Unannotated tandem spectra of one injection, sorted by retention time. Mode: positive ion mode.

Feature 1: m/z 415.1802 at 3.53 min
173.0665 6
205.0936 6
209.0562 6
227.0684 27
245.0793 85
246.0832 8
263.0905 100
264.0946 11
281.1029 7
415.1801 7

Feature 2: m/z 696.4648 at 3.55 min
89.0631 54
133.0910 100
175.1026 9
177.1189 43
178.1217 10
221.1460 10
511.2386 14
679.4368 26
680.4402 10
696.4656 18

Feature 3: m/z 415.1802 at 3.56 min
209.0567 4
227.0681 29
245.0791 90
246.0833 7
263.0901 100
264.0944 10
281.1016 7
415.1817 8

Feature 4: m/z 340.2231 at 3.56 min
89.0623 10
105.0381 100
114.0411 7
160.0494 7
162.0778 8
163.0816 97
245.0793 9
267.1669 13
338.1196 20
338.2161 7

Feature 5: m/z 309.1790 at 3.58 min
105.0379 7
125.1002 4
153.0022 6
245.0788 12
263.0929 11
289.1528 6
291.1666 6
307.1634 100
309.1789 62

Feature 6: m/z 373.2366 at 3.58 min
109.1055 70
133.0914 25
135.1221 100
137.1013 34
149.0654 25
151.1180 21
151.1537 30
175.1550 44
193.1657 70
211.1773 65

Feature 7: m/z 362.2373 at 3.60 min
73.0330 35
80.0586 8
87.0477 10
89.0635 83
102.0718 26
105.0380 51
124.0842 10
133.0908 57
163.0815 100
177.1208 16

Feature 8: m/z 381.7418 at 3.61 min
89.0630 64
133.0904 85
177.1189 42
207.0638 52
233.0778 57
240.1203 24
251.0891 100
277.1060 62
321.1341 29
359.1964 64

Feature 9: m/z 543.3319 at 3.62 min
84.0846 5
130.0910 34
337.1172 4
382.3256 5
445.3604 100
446.3638 30
447.3648 5
459.1516 6
463.3728 11
543.3317 41

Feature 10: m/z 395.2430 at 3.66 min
89.0633 100
111.0771 12
124.0890 20
133.0908 100
144.0825 12
177.1185 44
201.0735 12
204.0539 22
204.1076 16
393.1782 16

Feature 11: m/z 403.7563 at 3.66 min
89.0637 100
133.0902 84
144.0834 29
177.1198 57
207.0620 33
233.0814 29
240.1203 28
251.0900 51
277.1086 43
381.2126 71

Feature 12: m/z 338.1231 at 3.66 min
91.0570 19
106.0690 88
114.0421 66
128.0571 34
160.0488 100
173.0766 16
174.0654 27
175.0934 20
201.0739 30
338.1227 20

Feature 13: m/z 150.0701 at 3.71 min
77.0430 21
95.0538 30
105.0399 100
106.0435 8

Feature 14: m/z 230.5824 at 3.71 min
77.0430 7
95.0539 11
105.0389 100
106.0424 9
149.0666 52
150.0698 7
160.9980 13
179.0099 28
197.0213 52
215.0328 77

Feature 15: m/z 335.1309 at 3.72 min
105.0386 86
149.0668 19
163.0354 20
179.0098 22
181.0465 16
197.0214 37
215.0326 60
230.0810 100
267.0667 35
285.0781 53

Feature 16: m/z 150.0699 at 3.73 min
77.0430 22
95.0536 32
105.0400 100
106.0436 8

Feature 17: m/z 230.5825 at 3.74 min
95.0532 10
105.0387 100
106.0430 10
149.0663 50
160.9987 15
163.0354 6
179.0097 34
197.0214 55
215.0325 83
216.0349 7

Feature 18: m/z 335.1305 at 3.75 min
105.0384 100
106.0703 28
149.0662 31
160.0499 43
179.0100 25
197.0210 37
215.0325 71
230.0806 95
267.0665 37
285.0774 54

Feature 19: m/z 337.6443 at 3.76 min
105.0381 61
106.0698 68
114.0423 64
128.0586 25
160.0499 100
174.0658 27
197.0216 38
215.0325 61
230.0811 47
285.0768 34

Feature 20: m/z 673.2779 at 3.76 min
106.0696 32
174.0665 37
191.0935 46
201.0738 20
307.1255 33
324.1523 100
333.1051 32
365.0356 20
381.1767 21
514.2380 30

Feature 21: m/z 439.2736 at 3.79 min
89.0637 7
105.0378 5
106.0691 5
133.0914 8
149.0658 14
160.0498 11
231.1091 5
233.0888 100
234.0917 4
283.0385 4

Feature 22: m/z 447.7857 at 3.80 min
89.0645 53
106.0678 24
133.0912 72
160.0507 41
177.1213 31
233.0869 100
234.0936 57
235.0956 57
251.0935 31
425.2462 35

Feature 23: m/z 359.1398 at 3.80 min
87.0304 20
105.0380 69
106.0695 55
114.0421 26
128.0591 17
160.0498 100
163.0823 86
164.0843 17
174.0659 19
201.0742 25

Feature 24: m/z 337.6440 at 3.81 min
87.0304 19
106.0698 95
114.0419 61
128.0583 33
146.0664 17
147.0984 16
160.0498 100
174.0660 28
175.0935 15
201.0746 24

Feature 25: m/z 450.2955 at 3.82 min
73.0318 23
80.0594 33
87.0477 15
89.0638 95
102.0723 32
124.0859 28
133.0915 100
177.1184 24
233.0848 23
447.2517 11

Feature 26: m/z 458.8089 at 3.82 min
73.0321 12
87.0477 10
89.0637 100
102.0714 23
124.0857 10
133.0921 91
177.1202 39
233.0886 29
247.0677 9
251.1715 31

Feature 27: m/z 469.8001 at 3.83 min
89.0636 76
133.0915 100
144.0830 20
177.1195 43
221.1478 16
233.0850 16
261.1199 16
353.2630 22
355.2777 18
447.2590 15

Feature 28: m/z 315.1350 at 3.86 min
92.0531 7
105.0377 38
108.0489 9
149.0656 100
150.0689 8
156.0827 25
157.0856 7
158.0145 12
158.0883 5
313.0940 6

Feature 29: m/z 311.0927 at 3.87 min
92.0530 21
108.0484 36
154.0670 11
155.0744 8
156.0173 40
156.0826 100
173.0650 8
218.0314 8
245.1127 11
311.0926 17

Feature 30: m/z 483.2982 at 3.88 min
87.0472 14
89.0641 86
133.0912 100
144.0838 14
177.1193 59
305.2208 23
317.2384 15
335.2486 38
336.2542 14
410.2846 32

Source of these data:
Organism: Homo sapiens
Instrument: maXis
Preparation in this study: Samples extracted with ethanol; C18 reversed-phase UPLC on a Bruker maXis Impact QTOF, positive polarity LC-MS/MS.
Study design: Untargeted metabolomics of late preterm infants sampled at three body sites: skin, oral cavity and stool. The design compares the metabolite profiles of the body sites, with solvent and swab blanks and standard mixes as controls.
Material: feces
Clinical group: healthy late preterm infant
Method: C18 RP-UPLC maXis Impact positive mode
Tags: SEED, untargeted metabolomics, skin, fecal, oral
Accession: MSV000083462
